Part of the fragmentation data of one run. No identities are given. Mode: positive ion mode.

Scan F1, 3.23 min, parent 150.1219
72.8976: 6
104.9973: 5
106.0665: 4
108.0758: 5
115.0565: 5
117.0700: 5
118.0623: 5
119.0700: 5
120.0801: 33
121.0894: 6
122.0970: 5
133.0845: 5
134.0963: 44
134.9090: 5
134.9298: 3
135.1031: 100
136.1075: 5
148.1133: 3

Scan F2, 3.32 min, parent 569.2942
230.9054: 56
277.9841: 58
285.9508: 47
300.0496: 70
317.0977: 49
319.1422: 42
361.1146: 46
368.9817: 53
370.9224: 60
371.0527: 46
386.9133: 52
393.9561: 63
394.8573: 71
407.3845: 100
447.0230: 45
464.0724: 45
487.0202: 43
508.0605: 57

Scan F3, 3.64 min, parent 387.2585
138.1319: 9
149.0984: 11
178.1178: 17
183.0299: 9
191.0670: 13
196.9129: 9
203.0932: 9
205.1310: 100
206.1355: 10
209.0784: 13
210.0753: 10
223.1434: 10
239.1128: 11
241.0803: 11
253.0066: 11
317.1555: 9
318.1416: 9
319.0616: 9

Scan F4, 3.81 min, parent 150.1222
94.0665: 6
104.0085: 6
105.0707: 6
106.8859: 6
107.0708: 8
107.1082: 6
117.0718: 7
118.0713: 7
120.0803: 30
130.9214: 6
132.0761: 7
134.0962: 67
134.9423: 7
135.1043: 100
136.1082: 25
136.1415: 7
137.1077: 7
148.1084: 8

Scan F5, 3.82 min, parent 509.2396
184.0866: 67
185.0735: 92
188.9189: 68
189.0995: 71
227.9548: 73
240.9039: 74
263.0147: 74
279.1540: 100
280.9491: 82
302.8804: 91
307.1729: 67
333.0867: 94
387.9915: 74
391.2166: 67
421.1737: 67
431.9052: 83
506.3452: 89
507.2861: 74

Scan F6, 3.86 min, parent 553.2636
118.0858: 75
153.0335: 62
203.0698: 75
228.0264: 100
243.0860: 81
295.1095: 62
339.0217: 99
339.1500: 67
359.1093: 86
376.8950: 78
405.3867: 82
415.0848: 66
464.2398: 77
481.2570: 69
492.1548: 78
533.3861: 71
539.1931: 63
551.2845: 82

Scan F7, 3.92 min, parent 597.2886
124.0215: 94
142.0629: 68
181.0826: 88
186.0980: 100
209.1152: 92
232.9119: 94
297.1302: 77
323.1297: 75
367.1646: 74
378.1287: 85
415.2026: 89
417.1393: 72
423.9917: 66
455.1048: 82
456.0775: 78
525.2774: 78
535.1804: 75
591.7186: 83

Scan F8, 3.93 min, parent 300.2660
95.0738: 20
123.1200: 21
124.0416: 20
132.0898: 19
137.0835: 22
140.1422: 100
141.1450: 26
167.1131: 27
179.1064: 19
186.9435: 24
210.1384: 19
210.9845: 20
212.0583: 19
216.9961: 19
235.1621: 27
247.1274: 22
264.2296: 19
277.0066: 23

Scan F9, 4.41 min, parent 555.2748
136.0626: 12
205.1631: 14
228.1263: 12
241.7326: 14
278.1244: 17
287.1219: 13
289.1398: 100
290.1422: 20
291.1511: 13
306.1451: 14
322.1439: 15
326.1317: 12
367.0205: 12
369.1625: 14
378.0870: 15
382.9708: 15
408.8291: 18
435.8437: 13

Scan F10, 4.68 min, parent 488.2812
158.0808: 9
213.1620: 9
225.1617: 10
237.1499: 7
309.2585: 9
319.2377: 10
320.2392: 8
337.2514: 15
338.2574: 7
339.2567: 7
412.2801: 8
413.2651: 48
414.2677: 25
415.2766: 11
453.2757: 7
470.2836: 100
471.2932: 20
486.2512: 16

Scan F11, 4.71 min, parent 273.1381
107.0841: 76
113.9896: 47
117.9953: 58
119.0874: 67
133.1033: 33
156.9884: 33
180.0683: 37
203.0959: 44
204.1285: 33
212.2036: 37
231.1381: 55
235.1239: 54
244.1325: 100
253.1372: 82
271.1868: 76

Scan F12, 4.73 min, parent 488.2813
119.0852: 49
121.1026: 43
149.0595: 100
206.9257: 43
209.0755: 42
214.9141: 49
221.0491: 42
236.0942: 57
243.1146: 42
267.9437: 49
274.9176: 51
293.9116: 44
301.0132: 42
307.1244: 48
345.1070: 44
413.2669: 98
417.1809: 60
470.2971: 94

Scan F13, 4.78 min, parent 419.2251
109.0696: 10
119.0503: 21
187.0688: 10
220.9069: 11
221.1138: 100
222.1171: 39
232.8637: 9
237.1011: 10
239.1231: 25
240.9039: 10
243.0927: 11
267.1395: 13
299.1272: 10
304.8890: 11
315.1099: 10
365.1354: 10
395.0956: 12
404.0583: 11

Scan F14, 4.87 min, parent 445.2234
99.0874: 72
111.0844: 99
127.1101: 74
133.0613: 71
155.0071: 76
183.0456: 67
191.0610: 69
192.9417: 69
197.1278: 71
217.1573: 64
224.8672: 66
238.1807: 72
246.0835: 66
267.0969: 66
299.1808: 84
329.1531: 100
330.1529: 92
389.3094: 72

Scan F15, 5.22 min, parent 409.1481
123.0792: 77
123.1189: 72
155.0913: 80
160.1205: 63
165.0918: 100
173.0825: 73
191.0747: 80
199.9426: 80
205.0971: 72
237.1375: 71
247.0803: 75
251.1354: 70
275.1546: 81
319.1888: 71
333.1226: 72
343.0832: 63
351.1849: 61
353.1007: 70

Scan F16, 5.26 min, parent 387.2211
112.0767: 86
149.0665: 86
153.0829: 84
175.0176: 83
175.1098: 84
177.1250: 93
179.9036: 93
184.1189: 96
189.0281: 100
229.0165: 87
235.1651: 79
262.1373: 89
264.9352: 81
277.1854: 87
306.0471: 90
309.1360: 96
369.1543: 89
385.3575: 79

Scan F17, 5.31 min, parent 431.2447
91.0636: 83
121.0568: 62
130.0851: 69
146.9920: 65
157.0187: 79
184.1222: 68
193.0641: 62
215.1042: 62
232.0481: 68
234.0685: 65
237.1539: 60
247.1408: 72
294.9572: 67
296.8640: 63
319.0266: 100
324.8865: 68
360.0999: 64
368.8842: 68

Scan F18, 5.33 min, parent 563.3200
121.0632: 100
143.0827: 99
184.0706: 81
194.9321: 97
197.1138: 85
211.0456: 78
291.1478: 87
304.2573: 78
339.1401: 94
339.9139: 90
351.1933: 96
362.2627: 87
419.2323: 85
443.3043: 93
462.1982: 85
485.3238: 79
494.9818: 81
524.4673: 81

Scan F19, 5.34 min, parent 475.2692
140.1414: 81
166.0474: 74
204.1411: 78
206.1935: 74
207.0317: 71
281.0962: 96
282.8440: 74
299.1998: 73
321.9762: 73
328.2631: 100
336.8972: 75
340.8649: 99
341.1295: 75
365.9615: 100
379.2684: 77
456.2021: 87
459.2635: 97
464.0656: 75

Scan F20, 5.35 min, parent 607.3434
165.0511: 65
174.1080: 83
205.0146: 74
206.2046: 71
207.1087: 92
233.0702: 60
266.9117: 77
285.9312: 67
334.1444: 67
356.2156: 76
356.9071: 64
387.3918: 64
393.3213: 74
456.8392: 62
461.2652: 72
475.1874: 85
478.9648: 74
518.1550: 100

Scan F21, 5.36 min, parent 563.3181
105.0727: 62
125.0188: 66
137.1324: 64
184.0677: 68
211.0944: 81
220.9335: 69
283.1114: 78
287.1642: 72
299.2062: 62
334.2390: 85
344.9033: 96
346.1425: 66
362.8761: 74
377.1971: 69
387.1960: 89
427.2152: 73
498.3295: 77
561.3242: 100

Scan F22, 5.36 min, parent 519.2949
104.1019: 45
133.0637: 42
151.1513: 49
172.0814: 42
206.0846: 49
224.9121: 47
286.1197: 45
289.1439: 47
291.1643: 45
359.8533: 45
403.0986: 53
448.8140: 45
450.2824: 48
460.2442: 61
461.2644: 100
501.7919: 44
517.3091: 62
517.3625: 45

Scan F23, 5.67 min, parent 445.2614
95.0874: 66
97.0261: 84
107.9646: 100
121.0280: 70
128.0634: 66
147.1170: 67
157.1254: 67
182.1234: 67
206.9312: 98
214.0482: 80
225.1134: 69
225.1570: 72
253.1994: 68
273.8887: 64
287.1373: 64
309.9276: 64
317.9282: 70
357.8440: 64

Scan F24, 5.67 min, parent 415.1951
107.0825: 17
116.9964: 21
119.0849: 100
120.0900: 30
133.0683: 18
135.0814: 27
139.0032: 18
139.0759: 17
155.0815: 18
162.9409: 19
213.0391: 22
223.8717: 18
239.9534: 19
245.0327: 17
248.1736: 25
269.1567: 21
310.2360: 19
356.1781: 18

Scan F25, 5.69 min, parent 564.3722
104.1039: 73
158.9617: 68
226.9506: 68
229.0587: 74
253.1423: 68
373.1879: 77
380.1402: 70
387.1723: 68
395.1427: 66
395.9026: 68
404.1860: 70
426.7092: 100
429.1629: 71
497.3435: 87
501.2390: 70
527.3827: 66
558.3543: 71
561.3806: 88

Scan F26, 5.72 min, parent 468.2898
104.1091: 22
104.1243: 19
108.0330: 26
149.1323: 19
159.1125: 22
166.0615: 24
184.0733: 100
184.1380: 19
259.0406: 19
269.1504: 19
273.1418: 23
287.1577: 19
291.1510: 22
308.0038: 22
325.0974: 19
364.1779: 25
369.1472: 19
450.2961: 19

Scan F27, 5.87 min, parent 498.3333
104.1064: 59
105.1073: 19
123.0814: 22
125.0031: 17
184.0722: 36
199.1415: 20
266.2769: 28
296.9279: 18
298.8653: 19
299.1337: 18
326.3032: 100
327.3115: 18
344.3081: 18
380.3961: 20
393.1670: 19
395.2058: 18
438.3017: 26
451.3046: 27

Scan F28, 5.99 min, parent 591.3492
125.0967: 54
137.0765: 55
193.0857: 61
297.0930: 51
315.1311: 63
320.2461: 100
321.2512: 66
327.2358: 61
376.3126: 53
378.2957: 59
437.1977: 61
451.1698: 54
531.3163: 57
538.1365: 62
563.2467: 52
565.9990: 68
569.1519: 56
569.2739: 61

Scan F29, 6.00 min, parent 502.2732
97.0673: 40
104.1141: 41
109.1019: 48
119.0840: 49
135.0847: 46
139.0783: 44
154.9478: 41
184.0742: 100
192.1080: 46
203.1128: 43
203.1865: 44
361.2628: 45
363.2326: 44
401.1711: 42
401.2469: 41
441.2738: 41
474.1122: 42
500.3531: 43

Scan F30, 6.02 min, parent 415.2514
107.9624: 63
133.0638: 73
167.0975: 100
197.1202: 46
209.0664: 58
210.0776: 69
223.1336: 48
241.0704: 58
245.1228: 78
249.1713: 45
266.1966: 56
270.9191: 57
287.1302: 45
309.1779: 54
316.9917: 53
355.1268: 64
363.0880: 61
413.2059: 60

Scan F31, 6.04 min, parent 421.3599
126.0322: 16
149.1322: 18
179.0585: 16
184.0728: 54
190.1270: 17
220.9305: 15
221.0755: 16
221.1494: 21
222.1799: 100
222.2073: 15
277.1756: 17
301.1440: 18
303.0569: 16
315.0215: 18
342.9029: 19
361.1683: 18
403.2864: 19
405.2031: 16

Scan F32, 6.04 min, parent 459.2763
106.1115: 61
121.0718: 71
133.1038: 62
135.0823: 59
137.1324: 71
154.0868: 58
154.1264: 60
159.1124: 100
175.1125: 57
191.0667: 67
211.1407: 62
250.1778: 61
281.2326: 59
286.1062: 58
311.2074: 64
335.2731: 61
377.3285: 83
441.3364: 75

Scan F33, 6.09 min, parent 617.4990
111.0781: 8
124.0726: 7
126.0601: 8
184.0690: 7
209.1442: 7
290.1599: 8
319.1891: 10
319.2269: 7
320.2563: 100
321.2584: 27
327.8948: 7
336.1554: 8
344.0462: 8
363.1035: 7
425.1773: 8
548.3594: 8
607.2863: 8
614.2224: 8

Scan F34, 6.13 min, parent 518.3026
95.0893: 12
107.9624: 11
123.0769: 11
131.1125: 11
146.9810: 100
258.2560: 12
283.1177: 10
295.6740: 11
313.2715: 87
314.2800: 22
315.2788: 12
320.2547: 25
344.2157: 10
383.2309: 11
457.2293: 24
459.2437: 77
460.2466: 12
462.2929: 11

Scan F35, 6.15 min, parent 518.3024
76.0729: 15
109.1192: 20
125.0028: 14
146.9809: 100
185.0840: 14
200.9510: 15
238.1741: 14
239.2328: 29
257.2523: 14
313.2740: 70
314.2777: 46
316.2192: 14
318.2502: 15
320.2517: 35
321.8640: 17
331.0910: 15
459.2462: 63
515.2899: 14

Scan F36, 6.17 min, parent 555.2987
177.0270: 4
233.0902: 21
234.0936: 3
289.1531: 100
290.1559: 13
307.1625: 8

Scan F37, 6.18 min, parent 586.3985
289.1522: 10
318.2390: 12
319.2384: 4
320.2553: 100
321.2571: 18
322.2584: 3
323.2063: 2

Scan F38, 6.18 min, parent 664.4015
105.1133: 45
135.0820: 43
160.0850: 54
184.0715: 100
259.1425: 51
289.1613: 57
313.2818: 48
334.1255: 43
361.0503: 45
375.1505: 56
379.2321: 51
380.8616: 49
395.1816: 44
397.2532: 44
431.9000: 57
435.1902: 50
484.3185: 58
576.6434: 50

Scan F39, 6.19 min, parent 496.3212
104.1057: 21
141.9584: 11
180.0662: 13
180.9244: 13
184.0723: 100
185.0799: 12
186.0924: 12
205.1168: 15
230.0866: 12
289.1489: 22
312.2505: 12
325.7355: 11
352.2034: 12
356.2637: 13
362.1364: 12
370.9339: 13
480.3434: 11
494.2717: 22

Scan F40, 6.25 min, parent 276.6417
99.9848: 30
104.1095: 29
109.1028: 40
112.9913: 44
139.0326: 33
149.9839: 29
158.0422: 52
162.9468: 42
180.9560: 47
184.0718: 100
192.9584: 37
212.9485: 33
217.1456: 33
228.9741: 30
236.1947: 30
236.9844: 31
240.0365: 30
258.0383: 47

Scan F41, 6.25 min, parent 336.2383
124.9942: 8
130.9941: 9
136.0787: 9
137.0811: 9
141.9823: 8
144.0410: 9
149.0616: 8
149.0981: 8
181.0305: 8
184.0665: 11
192.9528: 10
197.1358: 8
220.1298: 100
221.1324: 22
225.0642: 8
234.1438: 13
242.1036: 8
323.1657: 8

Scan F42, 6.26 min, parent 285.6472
104.1089: 26
109.1028: 19
131.0045: 32
139.0242: 19
148.0429: 18
149.0379: 20
154.9378: 19
184.0738: 100
188.1836: 23
192.9523: 30
198.9169: 19
198.9663: 29
199.9793: 19
210.9634: 29
220.0320: 19
239.1123: 23
240.0241: 24
246.2927: 19

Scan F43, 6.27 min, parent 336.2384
98.9825: 8
108.0445: 20
109.0509: 9
136.0742: 9
137.0859: 9
147.0302: 8
151.1049: 9
179.1066: 9
189.1597: 8
193.1356: 8
196.0673: 8
220.1276: 100
221.1346: 18
222.1392: 9
223.9046: 9
248.1643: 10
288.9208: 7
313.2087: 9

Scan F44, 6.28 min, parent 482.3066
118.0839: 6
125.0007: 17
184.0729: 14
203.1100: 9
216.0885: 7
235.1257: 7
261.0015: 9
290.1772: 7
293.2942: 8
308.3002: 16
310.3088: 100
311.3147: 20
314.1604: 7
328.3249: 7
330.3068: 7
335.1786: 6
407.3294: 8
464.3570: 6

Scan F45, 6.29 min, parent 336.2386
94.0263: 22
108.0401: 67
115.0565: 16
137.0812: 16
151.0046: 13
151.0962: 16
151.9967: 18
162.9206: 14
172.0475: 13
177.0377: 13
182.1154: 12
187.1015: 15
200.1146: 13
206.1133: 15
220.1303: 100
220.1651: 13
279.1939: 13
318.2336: 15

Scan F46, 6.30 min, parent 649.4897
151.0934: 6
164.1047: 6
165.1100: 26
166.1143: 6
180.1013: 11
184.0739: 13
194.1121: 9
220.1304: 20
306.9951: 6
318.2339: 15
319.2401: 8
336.1520: 6
336.2500: 100
337.2527: 20
358.2412: 6
382.3321: 6
646.4219: 6
647.4176: 9

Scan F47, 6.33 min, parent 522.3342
104.1068: 29
129.0538: 15
175.1150: 15
184.0731: 100
185.0756: 25
186.0872: 13
234.0341: 13
240.9716: 15
241.0055: 25
242.9989: 15
246.0491: 16
258.1154: 14
261.0139: 17
345.1617: 13
359.6530: 13
435.7182: 14
445.2544: 19
460.8418: 13

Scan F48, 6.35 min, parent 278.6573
104.1072: 61
112.9898: 43
130.9980: 20
136.9296: 22
137.1275: 12
162.9459: 17
163.9555: 21
180.9598: 21
184.0726: 100
185.0805: 20
192.9558: 43
208.0035: 12
210.9648: 22
228.9778: 21
236.9805: 17
240.0304: 17
254.9938: 20
270.1664: 17

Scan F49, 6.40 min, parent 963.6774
104.1074: 19
191.1000: 13
245.1733: 10
318.2552: 12
336.2458: 10
346.2171: 13
410.8639: 10
453.2780: 11
482.3563: 100
483.3648: 23
486.3590: 12
497.8062: 12
504.3435: 27
518.3189: 10
544.1695: 14
602.2916: 10
621.1034: 14
963.6679: 17

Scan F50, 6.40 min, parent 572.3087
96.0622: 11
104.1071: 32
105.1116: 12
150.9974: 11
185.0764: 13
222.0890: 16
249.0243: 11
259.2844: 12
277.1694: 14
318.2466: 21
387.3062: 12
402.2925: 11
423.2312: 27
445.2687: 100
446.2732: 14
476.2212: 11
504.3444: 47
505.3476: 24

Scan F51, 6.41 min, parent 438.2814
147.1149: 12
157.0934: 13
165.0592: 12
171.1146: 14
177.0143: 12
178.0431: 13
184.0724: 16
205.0892: 16
209.1304: 15
237.1629: 12
243.9410: 12
247.1500: 14
266.2828: 100
269.0528: 12
279.2111: 13
284.2935: 50
326.8406: 12
387.1226: 12

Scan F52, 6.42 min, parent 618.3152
104.1060: 16
184.0729: 17
310.2963: 13
321.2448: 15
410.7393: 14
414.3449: 14
418.3530: 13
435.2717: 67
436.2758: 19
445.2616: 17
448.3093: 14
451.2131: 14
459.3194: 13
486.3682: 14
518.3439: 26
559.2662: 100
560.2639: 49
561.2735: 27

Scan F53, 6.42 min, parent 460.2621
104.1103: 18
111.0826: 21
111.1183: 18
154.9407: 21
173.1329: 18
176.9938: 32
184.0789: 18
185.0804: 19
203.0111: 20
209.9486: 19
210.0899: 20
219.2069: 18
350.1724: 20
441.2832: 18
445.2992: 20
457.0573: 23
457.2848: 57
458.2797: 100

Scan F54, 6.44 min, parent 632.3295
115.0352: 12
184.0759: 16
185.0777: 13
273.0990: 12
317.0384: 11
318.2423: 47
319.2390: 17
363.6843: 12
446.2672: 11
449.2874: 68
449.4006: 12
450.2882: 15
485.2083: 17
510.8110: 11
573.0807: 11
573.2772: 100
574.2769: 13
615.1506: 13

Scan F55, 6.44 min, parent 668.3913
104.1044: 15
184.0729: 100
185.0742: 21
221.0756: 6
238.0798: 5
249.1591: 5
262.9148: 8
295.1889: 6
313.3638: 6
319.1823: 6
482.3710: 6
483.3560: 5
526.3327: 7
553.2409: 5
580.4044: 11
602.3448: 6
609.3203: 5
666.4102: 10

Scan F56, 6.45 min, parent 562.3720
98.1074: 28
127.1103: 26
132.0988: 28
147.0131: 100
165.0258: 33
178.1039: 49
184.0715: 50
187.1506: 30
203.0957: 26
222.0888: 34
288.9261: 27
419.0975: 27
421.1453: 27
441.3284: 27
461.2717: 27
464.2538: 27
472.3634: 50
500.3979: 30

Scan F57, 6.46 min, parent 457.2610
142.0821: 40
151.0120: 40
159.0723: 40
181.1231: 40
184.0683: 100
191.0751: 51
198.1317: 41
213.0450: 57
240.2403: 53
263.1342: 41
269.1666: 40
276.0901: 42
280.9325: 45
281.0960: 47
367.0623: 53
422.3181: 40
441.2807: 78
455.3072: 58

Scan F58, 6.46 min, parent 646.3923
104.1049: 45
175.9485: 45
184.0616: 46
285.0605: 39
289.1441: 39
304.8961: 40
318.1733: 41
334.0755: 38
334.2428: 39
339.1948: 38
352.2119: 43
368.3140: 43
470.7513: 50
588.2934: 50
589.2905: 100
589.3219: 50
606.1998: 40
628.3953: 43

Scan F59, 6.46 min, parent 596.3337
125.0011: 8
131.0649: 8
145.0509: 8
168.0809: 8
179.2131: 9
184.0724: 100
185.0754: 16
268.1228: 8
279.0676: 8
282.9843: 10
310.3126: 8
368.0620: 9
374.7161: 9
405.0632: 9
414.3320: 7
420.2716: 8
436.0429: 8
482.3577: 9

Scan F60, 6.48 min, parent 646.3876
104.1057: 46
132.1038: 32
155.0688: 30
159.0669: 29
184.0703: 41
226.1041: 33
318.2378: 45
351.2070: 29
359.2224: 34
463.2988: 37
463.3320: 47
464.3040: 73
559.3792: 33
587.2956: 75
588.2930: 63
589.3108: 50
593.3314: 35
644.4070: 100

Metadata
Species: Acropora yongei
Mass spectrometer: maXis
Study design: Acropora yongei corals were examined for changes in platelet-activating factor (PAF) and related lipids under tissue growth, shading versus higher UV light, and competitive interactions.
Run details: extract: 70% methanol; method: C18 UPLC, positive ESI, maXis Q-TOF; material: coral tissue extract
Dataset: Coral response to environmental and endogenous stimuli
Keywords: coral, bleaching, growth, ontogeny
Repository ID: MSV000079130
